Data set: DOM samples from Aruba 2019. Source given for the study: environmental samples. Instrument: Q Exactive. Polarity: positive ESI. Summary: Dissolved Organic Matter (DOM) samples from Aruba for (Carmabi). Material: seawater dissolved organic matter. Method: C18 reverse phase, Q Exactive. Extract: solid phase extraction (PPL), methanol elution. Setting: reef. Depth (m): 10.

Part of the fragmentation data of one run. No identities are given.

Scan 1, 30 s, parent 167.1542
Small peaks: 83.061 107.086 121.065 121.101 125.987 126.128 138.992 139.123 | Mid-size peaks: 120.981 125.071 143.997 | Big peaks: 84.960 102.971 167.154

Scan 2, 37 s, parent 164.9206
Small peaks: 80.948 96.922 100.025 101.009 101.026 103.024 123.044 124.024 137.028 146.996 147.050 155.023 160.045 | Mid-size peaks: 119.019 137.012 142.035 | Big peaks: 164.920

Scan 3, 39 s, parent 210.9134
Small peaks: 84.960 90.977 142.900 179.080 193.096 193.133 | Mid-size peaks: 80.948 107.041 152.071 | Big peaks: 82.945

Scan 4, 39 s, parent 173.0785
Small peaks: 100.112 108.990 132.006 141.007 145.047 150.015 159.017 | Mid-size peaks: 99.980 | Big peaks: 117.991 136.001 173.078

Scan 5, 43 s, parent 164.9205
Small peaks: 96.922 100.025 101.009 103.024 114.040 118.035 118.992 119.037 124.024 147.050 160.046 | Mid-size peaks: 80.948 101.025 119.019 137.012 142.035 155.022 | Big peaks: 164.920

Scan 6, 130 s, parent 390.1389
Big peaks: 201.091 217.086 245.080 247.096 263.092 273.076 281.102 291.086 291.123 309.097 319.081 319.118 327.107 337.091 337.129 355.101 355.139 373.111

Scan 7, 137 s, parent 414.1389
Mid-size peaks: 227.107 | Big peaks: 243.101 271.097 287.092 305.103 315.086 315.123 333.097 333.135 343.118 351.109 354.126 361.089 361.131 379.098 379.149 396.132 397.109

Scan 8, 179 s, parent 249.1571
Small peaks: 95.050 99.044 105.070 119.086 131.085 147.080 159.081 161.096 188.093 189.091 204.102 216.090 231.146 232.096 | Mid-size peaks: 203.121 231.079 | Big peaks: 231.113 249.159

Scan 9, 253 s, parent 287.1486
Mid-size peaks: 97.065 177.091 | Big peaks: 79.055 81.071 107.050 111.044 113.060 125.060 135.080 153.055 163.075 165.091 167.070 169.086 195.102 211.096 242.175 269.138

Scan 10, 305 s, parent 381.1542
Big peaks: 109.065 171.117 211.112 229.122 243.138 253.122 257.118 271.133 299.128 299.164 317.139 327.159 335.148 345.133 345.170 363.144 363.187 381.152

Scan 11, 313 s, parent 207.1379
Big peaks: 85.029 91.055 95.050 105.070 107.086 119.086 123.081 123.117 133.101 147.081 147.117 149.096 161.096 161.133 189.054 189.090 189.127 207.136

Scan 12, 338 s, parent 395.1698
Big peaks: 93.070 119.086 135.081 157.101 173.096 187.112 243.139 267.138 271.134 285.149 313.143 317.140 331.154 341.138 359.147 360.150 377.157 378.159

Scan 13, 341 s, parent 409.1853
Big peaks: 105.070 109.065 119.086 145.101 157.101 161.096 171.117 173.096 183.117 299.165 327.159 345.170 355.153 363.184 373.162 391.175 392.177 409.182

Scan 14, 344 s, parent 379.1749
Mid-size peaks: 83.050 107.086 109.065 145.101 157.101 171.117 255.137 273.149 297.148 301.144 333.170 361.127 362.163 | Big peaks: 269.154 315.159 343.154 361.164 379.173

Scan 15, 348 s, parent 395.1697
Mid-size peaks: 225.128 | Big peaks: 95.086 119.086 123.080 171.117 213.128 243.137 271.133 285.149 303.159 313.143 331.154 349.164 359.149 360.147 377.157 378.160 395.167

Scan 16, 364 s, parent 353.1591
Big peaks: 93.070 119.086 133.101 145.101 159.117 187.112 229.122 243.137 247.132 271.135 289.144 307.154 317.138 317.175 335.147 335.185 336.149 353.158

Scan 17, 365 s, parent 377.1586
Mid-size peaks: 105.071 109.065 119.086 121.101 131.085 141.127 145.101 159.117 253.122 285.149 313.143 313.180 315.158 331.154 341.175 359.145 359.186 | Big peaks: 377.157

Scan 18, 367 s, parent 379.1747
Mid-size peaks: 95.086 105.070 107.086 145.101 157.102 159.117 161.097 213.127 255.138 269.154 273.148 287.165 297.148 333.170 | Big peaks: 315.159 343.154 361.165 379.173

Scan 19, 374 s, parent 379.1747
Mid-size peaks: 105.070 109.065 119.086 135.081 157.101 171.117 255.139 269.153 287.164 297.149 301.144 333.168 343.154 343.191 362.164 | Big peaks: 315.160 361.164 379.173

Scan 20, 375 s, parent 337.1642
Mid-size peaks: 107.086 119.086 121.101 145.101 157.101 159.117 171.117 231.138 245.153 255.138 283.169 291.160 319.191 | Big peaks: 273.149 301.143 301.180 319.154 337.163

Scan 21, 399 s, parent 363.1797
Mid-size peaks: 93.070 95.050 105.070 107.086 109.065 121.102 133.102 135.081 159.117 239.143 243.138 257.154 281.154 317.175 327.159 | Big peaks: 299.164 345.169 363.178

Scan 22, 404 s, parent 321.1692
Mid-size peaks: 107.086 109.065 119.086 123.080 133.101 135.081 145.101 157.101 159.117 201.127 229.123 243.137 257.153 261.148 275.164 285.149 | Big peaks: 303.159 321.168

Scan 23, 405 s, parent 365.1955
Mid-size peaks: 81.071 85.065 99.081 119.086 157.102 159.116 161.096 173.096 283.169 301.143 301.180 330.174 347.147 348.188 | Big peaks: 131.107 329.174 347.185 365.194

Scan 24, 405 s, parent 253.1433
Big peaks: 95.086 107.086 109.065 119.086 121.101 123.081 133.101 135.081 147.117 155.070 175.112 177.091 189.127 193.123 207.138 217.122 235.132 253.142

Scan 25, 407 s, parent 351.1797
Mid-size peaks: 95.086 119.086 123.080 135.080 145.101 157.101 161.096 269.154 287.200 334.171 | Big peaks: 107.086 121.101 159.117 287.164 315.159 333.169 333.206 351.178

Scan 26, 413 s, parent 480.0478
Small peaks: 81.070 381.205 399.216 401.981 402.962 403.960 424.933 427.169 427.214 445.176 463.193 | Mid-size peaks: 420.975 422.953 444.027 480.048 | Big peaks: 404.943 406.922 462.037

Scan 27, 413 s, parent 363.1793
Mid-size peaks: 81.071 105.070 107.086 109.065 119.085 145.101 157.102 171.117 257.154 271.170 281.153 285.150 301.180 317.174 327.159 | Big peaks: 299.165 345.170 363.178

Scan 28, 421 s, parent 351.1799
Mid-size peaks: 107.086 121.101 123.081 145.101 171.117 185.132 187.112 241.158 245.153 259.168 269.153 305.175 333.208 334.173 | Big peaks: 287.164 315.159 333.170 351.178

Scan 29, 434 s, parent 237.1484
Mid-size peaks: 109.102 131.086 145.101 | Big peaks: 81.070 95.086 107.086 121.102 133.101 137.096 159.117 173.132 177.128 179.107 191.143 195.138 201.126 219.138 237.147

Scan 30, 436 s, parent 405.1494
Small peaks: 157.065 157.101 161.096 188.083 191.029 215.107 215.128 227.143 243.175 252.151 277.102 285.184 | Mid-size peaks: 159.080 267.174 405.147 | Big peaks: 185.096 203.107 387.217

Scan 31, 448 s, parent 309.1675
Mid-size peaks: 81.070 95.086 107.086 109.065 119.086 121.101 123.080 133.101 145.101 151.075 159.117 165.091 245.153 273.151 273.184 291.158 291.195 | Big peaks: 309.167

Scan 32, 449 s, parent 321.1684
Mid-size peaks: 95.086 107.086 109.065 109.101 119.086 121.102 133.102 145.101 159.117 179.068 229.159 257.154 275.164 285.148 285.185 303.159 303.196 | Big peaks: 321.168

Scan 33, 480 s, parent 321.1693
Mid-size peaks: 91.055 95.086 97.065 107.086 109.101 119.086 133.102 145.101 149.024 173.133 229.160 257.154 275.165 285.185 303.195 | Big peaks: 101.060 303.159 321.168

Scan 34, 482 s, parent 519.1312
Small peaks: 86.096 95.085 107.086 133.101 344.976 404.948 420.973 458.076 466.288 486.075 | Mid-size peaks: 400.984 417.016 476.089 484.094 | Big peaks: 402.964 418.995 502.105 519.132

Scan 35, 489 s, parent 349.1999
Mid-size peaks: 95.086 105.070 109.102 119.086 123.080 179.070 185.133 197.132 239.180 241.195 243.174 267.174 303.195 313.180 331.190 | Big peaks: 151.075 285.185 349.199

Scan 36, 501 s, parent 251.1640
Big peaks: 83.086 93.058 95.086 107.086 109.102 111.044 119.086 121.101 123.081 133.101 135.117 145.101 147.117 173.133 187.148 191.143 233.154 251.163

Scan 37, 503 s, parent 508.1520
Small peaks: 95.086 176.056 227.023 476.089 | Mid-size peaks: 194.067 226.039 229.002 268.085 284.025 285.011 308.064 344.977 418.995 472.132 490.140 | Big peaks: 250.074 324.093 398.113

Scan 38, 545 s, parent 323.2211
Mid-size peaks: 81.071 109.065 119.086 123.117 135.117 137.096 145.101 249.183 287.201 305.175 | Big peaks: 95.086 107.086 109.101 121.102 123.081 173.132 305.211 323.220

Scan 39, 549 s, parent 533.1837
Small peaks: 91.058 107.086 142.105 219.101 276.091 324.090 359.029 424.129 463.950 479.978 516.159 | Mid-size peaks: 145.079 344.977 350.111 472.130 | Big peaks: 498.146 515.173 533.184

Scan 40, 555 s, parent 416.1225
Small peaks: 92.053 118.068 205.123 266.015 282.046 283.030 285.010 292.031 324.986 342.997 | Mid-size peaks: 91.058 250.074 284.025 308.062 359.028 416.123 | Big peaks: 324.093 398.112

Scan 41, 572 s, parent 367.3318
Mid-size peaks: 81.070 93.070 119.086 123.117 133.101 147.117 151.111 331.227 349.238 | Big peaks: 95.086 107.086 109.065 109.101 121.101 123.081 183.186 349.321 367.330

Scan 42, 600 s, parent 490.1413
Small peaks: 91.058 92.053 95.086 107.086 109.101 116.089 118.068 123.080 174.076 226.037 341.162 382.079 398.113 426.137 456.096 | Mid-size peaks: 250.074 324.093 | Big peaks: 472.131

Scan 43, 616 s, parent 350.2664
Big peaks: 79.055 81.071 83.086 93.070 95.086 97.102 107.086 109.102 119.086 121.102 123.118 135.117 147.117 233.154 268.192 309.144 332.230 333.279

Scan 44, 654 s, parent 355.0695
Small peaks: 93.037 93.070 95.086 107.086 114.074 133.102 149.133 295.226 302.179 324.328 339.040 | Mid-size peaks: 81.071 109.101 | Big peaks: 91.058 268.978 285.010 303.020 355.070

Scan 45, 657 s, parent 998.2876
Mid-size peaks: 149.045 223.063 239.096 268.979 281.050 303.019 341.018 344.976 373.080 | Big peaks: 91.058 167.055 225.043 285.009 299.061 355.070 359.028 371.101 429.089

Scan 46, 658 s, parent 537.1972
Mid-size peaks: 91.055 266.157 276.178 286.989 294.152 312.162 322.183 361.041 386.287 414.282 432.293 463.335 473.356 491.366 501.350 | Big peaks: 268.978 359.061 519.361

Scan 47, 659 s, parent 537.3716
Mid-size peaks: 266.157 276.177 286.989 294.153 312.162 322.184 361.040 386.288 414.283 432.290 435.340 463.336 473.353 501.350 | Big peaks: 268.978 359.061 519.361 537.373

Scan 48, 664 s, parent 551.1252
Small peaks: 75.027 93.037 114.074 169.068 326.965 362.986 367.992 399.005 417.015 493.047 | Mid-size peaks: 433.047 | Big peaks: 91.058 344.976 415.036

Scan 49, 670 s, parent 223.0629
Big peaks: 81.434 113.808 113.816 138.103 149.024 223.064

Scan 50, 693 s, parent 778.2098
Small peaks: 283.031 | Mid-size peaks: 149.045 167.055 227.022 268.978 281.051 297.082 303.020 371.101 373.080 429.088 | Big peaks: 91.058 223.063 225.043 285.009 299.061 355.070 359.028

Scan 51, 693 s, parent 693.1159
Small peaks: 158.963 173.790 194.878 216.922 225.063 270.335 296.979 300.064 304.961 346.976 417.034 419.034 465.933 515.620 | Mid-size peaks: 91.058 226.953 | Big peaks: 693.116

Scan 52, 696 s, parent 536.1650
Small peaks: 89.060 221.084 223.064 225.043 227.022 503.108 | Mid-size peaks: 91.058 149.045 239.095 281.051 283.030 344.976 359.028 415.036 | Big peaks: 167.055 299.062

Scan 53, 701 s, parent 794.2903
Mid-size peaks: 149.045 169.068 247.045 268.978 281.051 283.030 299.094 323.076 359.026 | Big peaks: 91.058 167.055 225.076 243.087 245.066 299.062 344.976 359.062 415.036

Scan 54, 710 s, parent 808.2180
Mid-size peaks: 149.045 167.056 227.022 239.093 245.065 281.051 285.010 418.994 419.034 477.106 489.057 | Big peaks: 91.058 225.043 299.062 344.976 355.070 359.028 415.037

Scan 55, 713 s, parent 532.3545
Mid-size peaks: 75.040 76.003 184.932 186.840 200.031 321.125 377.187 433.250 459.301 | Big peaks: 194.116 500.407

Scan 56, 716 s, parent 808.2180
Mid-size peaks: 221.085 223.064 281.053 355.071 478.958 489.054 549.022 637.081 | Big peaks: 91.058 149.045 167.055 225.043 239.094 299.062 344.976 415.036 418.993 460.952

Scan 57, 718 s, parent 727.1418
Mid-size peaks: 281.051 285.011 344.977 355.070 400.984 402.964 415.037 460.951 489.054 534.970 | Big peaks: 91.058 149.045 167.055 221.085 225.043 239.095 299.062 418.995

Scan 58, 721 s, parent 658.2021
Mid-size peaks: 91.058 223.064 225.077 281.052 344.977 359.026 401.109 | Big peaks: 225.043 227.023 227.056 243.086 245.066 269.103 299.062 359.063 386.182 415.037 433.081

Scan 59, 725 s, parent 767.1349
Mid-size peaks: 85.107 91.058 167.055 169.007 213.912 302.339 345.768 420.997 421.994 427.210 | Big peaks: 767.135

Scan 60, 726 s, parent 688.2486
Small peaks: 221.085 361.027 | Mid-size peaks: 91.058 149.045 167.055 225.043 237.080 239.095 245.066 269.102 281.050 283.031 299.092 344.976 359.027 415.036 503.107 | Big peaks: 299.062

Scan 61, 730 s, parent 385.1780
Small peaks: 102.012 128.135 208.934 274.702 290.922 324.323 | Mid-size peaks: 160.995 273.121 | Big peaks: 385.178

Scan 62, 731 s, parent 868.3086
Mid-size peaks: 268.978 281.050 | Big peaks: 91.058 149.045 167.055 169.068 225.043 225.076 239.095 243.087 245.066 285.010 299.062 299.095 344.976 355.070 418.994 433.081

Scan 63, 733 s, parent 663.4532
Small peaks: 251.046 307.110 383.090 663.454 | Big peaks: 327.078 383.140 439.203 495.266 551.328 607.390

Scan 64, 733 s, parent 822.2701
Small peaks: 229.001 239.095 305.033 415.037 | Mid-size peaks: 149.045 167.056 223.063 227.022 281.051 283.030 285.010 344.977 355.070 429.089 | Big peaks: 91.058 225.043 299.062 359.028

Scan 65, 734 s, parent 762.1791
Mid-size peaks: 223.064 285.009 359.028 400.983 415.036 460.949 534.969 | Big peaks: 91.058 149.045 167.055 221.085 225.043 239.095 299.062 344.976 355.070 418.995 489.055

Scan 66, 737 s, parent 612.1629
Small peaks: 167.056 229.001 267.000 268.978 303.020 371.101 | Mid-size peaks: 91.058 227.022 281.050 283.030 285.009 297.082 373.081 | Big peaks: 223.064 225.043 299.061 355.070

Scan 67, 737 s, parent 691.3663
Small peaks: 119.069 140.947 332.042 354.313 433.653 | Mid-size peaks: 233.154 571.416 | Big peaks: 691.367

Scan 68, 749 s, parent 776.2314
Mid-size peaks: 149.045 227.022 268.978 281.051 297.082 303.020 341.017 373.080 | Big peaks: 91.058 167.055 223.063 225.043 285.009 299.061 355.070 359.028 371.101 429.089

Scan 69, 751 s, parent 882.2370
Mid-size peaks: 223.063 227.022 245.066 281.051 359.027 400.983 | Big peaks: 91.058 149.045 167.055 225.043 239.096 285.010 299.062 344.975 355.070 415.037 418.995 489.057

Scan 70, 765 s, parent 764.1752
Mid-size peaks: 149.045 167.056 227.022 268.978 281.051 287.007 | Big peaks: 91.058 223.064 225.043 285.009 299.062 344.976 355.070 356.071 357.068 359.028 415.037 418.994

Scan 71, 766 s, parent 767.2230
Mid-size peaks: 91.058 93.054 107.882 240.099 288.009 300.893 301.063 325.255 333.823 356.069 357.065 358.068 441.518 749.050 | Big peaks: 767.224

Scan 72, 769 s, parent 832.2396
Mid-size peaks: 221.084 268.978 281.051 283.030 303.020 344.977 373.081 415.036 418.996 | Big peaks: 91.058 149.045 167.055 225.043 239.095 285.009 299.062 355.070 359.028

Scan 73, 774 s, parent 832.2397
Mid-size peaks: 268.978 281.051 303.020 344.977 373.080 415.036 418.995 429.092 | Big peaks: 91.058 149.045 167.055 221.084 225.043 239.095 285.009 299.062 355.070 359.028

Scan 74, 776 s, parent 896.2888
Mid-size peaks: 216.923 225.043 226.952 239.095 268.979 281.051 344.976 373.080 415.037 418.994 | Big peaks: 91.058 149.045 167.056 285.009 299.062 355.070 359.028 429.088

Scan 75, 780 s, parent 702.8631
Small peaks: 108.034 146.064 178.216 194.009 299.261 377.265 430.913 491.534 576.279 | Mid-size peaks: 294.939 362.926 | Big peaks: 90.977 158.964 226.951

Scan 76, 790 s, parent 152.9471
Mid-size peaks: 88.005 101.011 102.948 107.001 112.018 125.964 140.976 147.967 | Big peaks: 88.953 89.002 98.008 100.015 102.022 111.969 117.960 129.979 130.017 135.970
